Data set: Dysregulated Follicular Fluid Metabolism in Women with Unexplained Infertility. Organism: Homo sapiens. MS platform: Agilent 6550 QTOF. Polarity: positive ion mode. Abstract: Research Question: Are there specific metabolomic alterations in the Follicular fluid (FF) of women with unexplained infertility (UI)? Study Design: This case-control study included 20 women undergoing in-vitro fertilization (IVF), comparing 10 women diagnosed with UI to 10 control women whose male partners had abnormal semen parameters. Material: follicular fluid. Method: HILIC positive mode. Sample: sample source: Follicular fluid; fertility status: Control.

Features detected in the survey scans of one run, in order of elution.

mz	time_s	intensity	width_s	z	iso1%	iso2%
381.7519	331	2.8e3	20	-	-	-
739.4766	331	2.8e3	34	-	-	-
320.7108	331	2.7e3	29	-	-	-
134.0697	331	2.7e3	33	-	-	-
433.2795	331	2.7e3	29	-	-	-
417.2708	331	2.7e3	34	-	-	-
375.3153	334	1.1e4	28	-	-	-
175.0881	334	1.1e4	41	-	-	-
185.1374	334	1.0e4	41	-	-	-
199.1532	334	1.0e4	46	-	-	-
114.0910	334	9.7e3	22	-	-	-
131.1162	334	8.9e3	16	-	-	-
289.2316	334	7.8e3	33	-	-	-
251.0318	334	7.5e3	34	-	-	-
130.1327	334	7.4e3	37	-	-	-
242.1948	334	7.4e3	72	-	-	-
265.1186	334	7.3e3	41	-	-	-
683.4511	334	7.2e3	28	-	-	-
357.3047	334	7.1e3	28	-	-	-
446.3515	334	6.3e3	20	-	-	-
273.2369	334	6.0e3	33	-	-	-
709.4646	334	5.9e3	41	-	-	-
704.5152	334	5.9e3	16	-	-	-
421.2073	334	5.7e3	49	-	-	-
319.1628	334	5.6e3	11	-	-	-
403.3091	334	5.6e3	28	-	-	-
115.1218	334	5.4e3	41	-	-	-
308.1615	334	5.2e3	57	-	-	-
298.1780	334	5.0e3	24	-	-	-
554.3299	334	5.0e3	30	-	-	-
355.2403	334	5.0e3	41	-	-	-
300.3341	334	4.8e3	20	-	-	-
344.2730	334	4.5e3	30	-	-	-
362.1707	334	4.1e3	49	-	-	-
321.1635	334	3.8e3	38	-	-	-
440.2502	334	3.6e3	16	-	-	-
414.2622	334	3.6e3	20	-	-	-
111.0899	334	3.5e3	42	-	-	-
356.2343	334	3.4e3	42	-	-	-
386.2924	334	2.9e3	20	-	-	-
458.3501	334	2.8e3	16	-	-	-
377.7489	334	2.7e3	25	-	-	-
252.1601	338	1.2e4	50	-	-	-
334.1760	338	1.2e4	49	1	26	-
405.2122	338	9.1e3	49	-	-	-
563.4977	338	9.1e3	16	-	-	-
283.1278	338	7.5e3	19	-	-	-
352.1848	338	7.4e3	37	-	-	-
263.1031	338	7.2e3	37	-	-	-
212.0925	338	7.1e3	25	-	-	-
322.1756	338	6.9e3	44	-	-	-
114.1010	338	6.7e3	37	-	-	-
224.1289	338	6.5e3	33	-	-	-
128.1166	338	6.4e3	41	-	-	-
332.1600	338	6.3e3	49	-	-	-
423.2240	338	5.8e3	37	-	-	-
240.1240	338	5.2e3	19	-	-	-
471.0883	338	5.0e3	19	-	-	-
368.1812	338	4.8e3	33	-	-	-
204.0662	338	4.2e3	25	-	-	-
393.2123	338	4.2e3	61	-	-	-
274.2705	338	3.8e3	50	-	-	-
407.1922	338	3.6e3	44	-	-	-
354.1673	338	3.6e3	16	-	-	-
209.1739	338	3.5e3	88	-	-	-
289.1193	338	3.5e3	19	-	-	-
309.1476	338	3.5e3	25	-	-	-
366.1988	338	2.8e3	24	-	-	-
196.8666	342	6.4e3	25	-	-	-
138.0902	342	5.9e3	42	-	-	-
275.1034	342	5.3e3	33	-	-	-
178.0841	342	4.8e3	19	-	-	-
291.1342	342	4.5e3	44	-	-	-
295.1291	342	3.4e3	25	-	-	-
193.1316	342	2.9e3	29	-	-	-
346.2289	347	1.0e4	16	-	-	-
207.1832	347	1.0e4	103	-	-	-
419.2712	347	9.9e3	12	1	40	-
150.1256	347	9.9e3	170	-	-	-
132.1002	347	8.9e3	46	-	-	-
159.0456	347	5.6e3	29	-	-	-
143.1160	347	5.1e3	29	-	-	-
293.1494	347	4.5e3	54	-	-	-
100.1107	347	4.3e3	133	-	-	-
346.1757	347	4.0e3	49	-	-	-
142.9994	347	3.8e3	37	-	-	-
360.1975	350	5.3e3	16	-	-	-
538.3605	355	5.8e3	25	-	-	-
251.1346	358	3.8e3	25	-	-	-
906.8182	364	1.2e4	28	1	15	-
974.8047	364	1.1e4	28	1	16	-
940.8119	364	2.6e3	23	-	-	-
294.9357	368	6.7e3	32	-	-	-
872.8249	368	2.0e3	20	-	-	-
705.4357	383	1.0e4	24	1	48	-
298.2666	383	8.3e3	24	-	-	-
483.3810	383	8.1e3	18	-	-	-
412.3450	383	7.1e3	18	-	-	-
648.4140	383	6.5e3	24	-	-	-
480.3278	383	5.6e3	27	-	-	-
776.4728	383	5.2e3	24	-	-	-
535.3648	383	4.4e3	24	-	-	-
663.3989	383	4.2e3	23	-	-	-
368.8796	383	4.0e3	18	-	-	-
138.0531	383	3.8e3	23	-	-	-
556.8518	383	3.3e3	19	-	-	-
504.8524	383	3.3e3	24	-	-	-
622.4033	383	3.2e3	19	-	-	-
606.4010	387	1.1e4	18	-	-	-
511.3747	387	1.1e4	18	-	-	-
468.3330	387	1.1e4	27	-	-	-
169.1423	387	1.1e4	57	-	-	-
160.0953	387	1.0e4	24	-	-	-
612.4159	387	1.0e4	18	1	39	-
212.1831	387	1.0e4	31	-	-	-
357.3047	387	1.0e4	18	-	-	-
748.4766	387	1.0e4	18	-	-	-
418.3568	387	1.0e4	18	-	-	-
569.3748	387	9.7e3	21	1	43	-
470.3436	387	9.5e3	18	-	-	-
286.2682	387	9.0e3	18	-	-	-
375.3153	387	8.9e3	18	-	-	-
271.2209	387	8.9e3	24	-	-	-
200.1843	387	8.7e3	21	-	-	-
425.2917	387	8.6e3	34	-	-	-
261.2369	387	8.2e3	18	-	-	-
190.2003	387	7.9e3	18	-	-	-
492.3221	387	7.8e3	18	-	-	-
371.3203	387	7.8e3	18	-	-	-
157.1425	387	7.8e3	74	-	-	-
385.2972	387	7.2e3	18	-	-	-
655.4562	387	7.1e3	18	-	-	-
554.4163	387	6.9e3	18	-	-	-
428.3405	387	6.8e3	18	-	-	-
582.4093	387	6.6e3	18	-	-	-
257.2423	387	6.4e3	18	-	-	-
512.3604	387	5.9e3	18	-	-	-
683.4513	387	5.4e3	18	-	-	-
332.2733	387	5.4e3	18	-	-	-
577.3751	387	5.3e3	24	-	-	-
437.2874	387	5.3e3	24	-	-	-
791.5162	387	5.2e3	18	-	-	-
819.5136	387	5.2e3	18	-	-	-
285.2364	387	5.1e3	38	-	-	-
496.3297	387	5.1e3	47	-	-	-
553.3786	387	5.0e3	18	-	-	-
400.3463	387	4.9e3	18	-	-	-
508.3225	387	4.7e3	42	-	-	-
726.4940	387	4.5e3	18	-	-	-
300.8927	387	4.5e3	18	-	-	-
340.2769	387	4.5e3	27	-	-	-
399.3116	387	4.5e3	18	-	-	-
411.3114	387	4.4e3	27	-	-	-
383.3188	387	4.4e3	18	-	-	-
640.4118	387	4.4e3	27	-	-	-
510.3397	387	4.3e3	24	-	-	-
214.2003	387	4.2e3	21	-	-	-
338.2610	387	4.0e3	18	-	-	-
439.3065	387	3.8e3	24	-	-	-
565.3753	387	3.8e3	36	-	-	-
342.2570	387	3.7e3	28	-	-	-
409.2968	387	3.4e3	27	-	-	-
583.3942	387	3.3e3	24	-	-	-
579.3669	387	3.3e3	18	-	-	-
211.1509	387	3.1e3	70	-	-	-
232.9064	387	3.1e3	18	-	-	-
334.1761	391	1.2e4	76	-	-	-
228.1799	391	1.0e4	53	-	-	-
311.2136	391	9.6e3	28	-	-	-
394.2446	391	7.9e3	77	-	-	-
384.2625	391	6.8e3	28	-	-	-
368.2723	391	6.6e3	28	-	-	-
254.1941	391	6.4e3	30	-	-	-
213.1695	391	6.2e3	25	-	-	-
197.1355	391	5.1e3	38	-	-	-
295.2194	391	3.4e3	24	-	-	-
491.2956	394	1.2e4	29	1	39	-
268.1715	394	1.1e4	25	-	-	-
338.1710	394	1.1e4	17	-	-	-
249.1652	394	1.1e4	13	-	-	-
242.1951	394	1.0e4	32	-	-	-
478.2310	394	9.4e3	15	-	-	-
227.1841	394	8.9e3	21	-	-	-
313.2315	394	7.9e3	25	-	-	-
270.1895	394	7.8e3	21	-	-	-
291.1769	394	7.4e3	17	-	-	-
256.1741	394	6.9e3	21	-	-	-
128.1167	394	6.7e3	46	-	-	-
482.2640	394	6.7e3	24	-	-	-
142.1316	394	6.6e3	32	-	-	-
382.2493	394	6.6e3	27	-	-	-
299.2153	394	6.3e3	29	-	-	-
297.2359	394	6.1e3	38	-	-	-
321.0849	394	5.9e3	13	-	-	-
325.2300	394	5.7e3	34	-	-	-
563.2809	394	5.7e3	17	-	-	-
489.2788	394	5.3e3	38	-	-	-
282.1872	394	5.1e3	29	-	-	-
408.2604	394	5.1e3	38	-	-	-
353.2229	394	4.8e3	25	-	-	-
